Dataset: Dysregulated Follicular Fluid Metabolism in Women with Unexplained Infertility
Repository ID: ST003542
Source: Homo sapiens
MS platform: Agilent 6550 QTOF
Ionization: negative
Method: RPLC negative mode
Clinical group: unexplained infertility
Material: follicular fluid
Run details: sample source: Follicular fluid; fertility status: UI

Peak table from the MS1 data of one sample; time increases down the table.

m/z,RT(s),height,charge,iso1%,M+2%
258.7591,1301,6.2e2,-,-,-
228.9514,1301,5.1e2,-,-,-
150.9438,1301,4.0e2,-,-,-
270.9775,1301,3.4e2,-,-,-
152.8774,1302,7.0e2,-,-,-
212.8896,1302,5.3e2,-,-,-
209.8286,1302,4.8e2,-,-,-
159.8547,1303,6.0e2,-,-,-
246.9954,1303,5.0e2,-,-,-
171.0163,1303,5.0e2,-,-,-
168.9858,1303,4.8e2,-,-,-
124.8879,1303,4.3e2,-,-,-
202.9905,1303,4.2e2,-,-,-
180.9861,1304,1.0e3,-,-,-
127.8666,1304,5.7e2,-,-,-
202.8245,1304,4.5e2,-,-,-
114.9293,1304,4.4e2,-,-,-
150.9796,1304,4.0e2,-,-,-
238.8859,1304,3.7e2,-,-,-
134.8630,1305,1.3e3,-,-,-
204.9852,1305,1.1e3,-,-,-
133.8835,1305,4.5e2,-,-,-
202.8017,1305,4.3e2,-,-,-
182.9500,1307,9.9e2,-,-,-
264.9829,1307,5.9e2,-,-,-
256.9499,1307,5.3e2,-,-,-
136.8602,1307,4.8e2,-,-,-
226.9881,1307,4.7e2,-,-,-
312.8799,1307,4.0e2,-,-,-
146.0214,1307,2.8e2,-,-,-
232.9223,1308,9.7e2,-,-,-
228.9570,1308,7.1e2,-,-,-
268.9838,1308,6.3e2,-,-,-
212.8504,1308,4.6e2,-,-,-
261.8092,1308,3.8e2,-,-,-
331.9146,1309,7.9e2,-,-,-
212.9664,1309,4.0e2,-,-,-
134.9149,1309,3.9e2,-,-,-
198.9939,1309,3.5e2,-,-,-
154.9490,1310,1.3e3,-,-,-
186.8697,1310,6.5e2,-,-,-
155.9026,1310,5.0e2,-,-,-
214.9911,1310,3.5e2,-,-,-
254.9815,1311,7.5e2,-,-,-
256.7624,1311,6.6e2,-,-,-
220.9821,1311,6.0e2,-,-,-
190.9906,1311,4.6e2,-,-,-
407.8957,1311,3.5e2,-,-,-
266.7975,1312,8.2e2,-,-,-
115.9170,1312,6.6e2,-,-,-
253.8212,1312,5.8e2,-,-,-
288.8731,1312,5.2e2,-,-,-
230.8990,1312,5.1e2,-,-,-
158.9481,1313,6.8e2,-,-,-
241.0022,1313,3.3e2,-,-,-
408.8941,1313,3.3e2,-,-,-
208.8997,1314,9.4e2,-,-,-
272.9031,1314,6.8e2,-,-,-
214.9208,1314,6.5e2,-,-,-
340.9979,1314,4.9e2,-,-,-
256.9502,1314,4.7e2,-,-,-
358.9921,1314,4.0e2,-,-,-
265.8453,1315,6.9e2,-,-,-
210.9366,1315,6.4e2,-,-,-
264.7748,1315,6.4e2,-,-,-
146.9835,1315,6.2e2,-,-,-
216.9176,1315,6.1e2,-,-,-
258.8150,1315,6.1e2,-,-,-
258.9944,1315,4.3e2,-,-,-
315.8269,1315,4.2e2,-,-,-
281.2436,1315,4.2e2,-,-,-
238.8900,1316,6.0e2,-,-,-
228.9872,1316,5.9e2,-,-,-
141.8659,1318,7.4e2,-,-,-
280.9787,1318,5.5e2,-,-,-
154.9889,1318,5.4e2,-,-,-
228.8495,1318,4.5e2,-,-,-
200.9562,1318,4.4e2,-,-,-
166.9897,1318,3.7e2,-,-,-
306.9329,1319,5.4e2,-,-,-
302.9816,1319,4.2e2,-,-,-
144.9443,1319,4.1e2,-,-,-
270.9828,1319,3.2e2,-,-,-
159.8425,1320,9.9e2,-,-,-
263.8448,1320,4.1e2,-,-,-
246.9763,1320,3.7e2,-,-,-
210.9950,1320,3.3e2,-,-,-
218.9838,1321,7.3e2,-,-,-
130.9642,1321,4.2e2,-,-,-
322.7341,1321,3.7e2,-,-,-
194.9246,1322,6.2e2,-,-,-
194.8806,1322,4.8e2,-,-,-
202.8009,1322,4.7e2,-,-,-
256.9821,1322,4.4e2,-,-,-
145.8808,1322,4.1e2,-,-,-
286.8727,1322,3.8e2,-,-,-
194.9848,1322,3.0e2,-,-,-
154.9241,1323,9.1e2,-,-,-
140.9502,1323,5.5e2,-,-,-
312.9085,1323,4.4e2,-,-,-
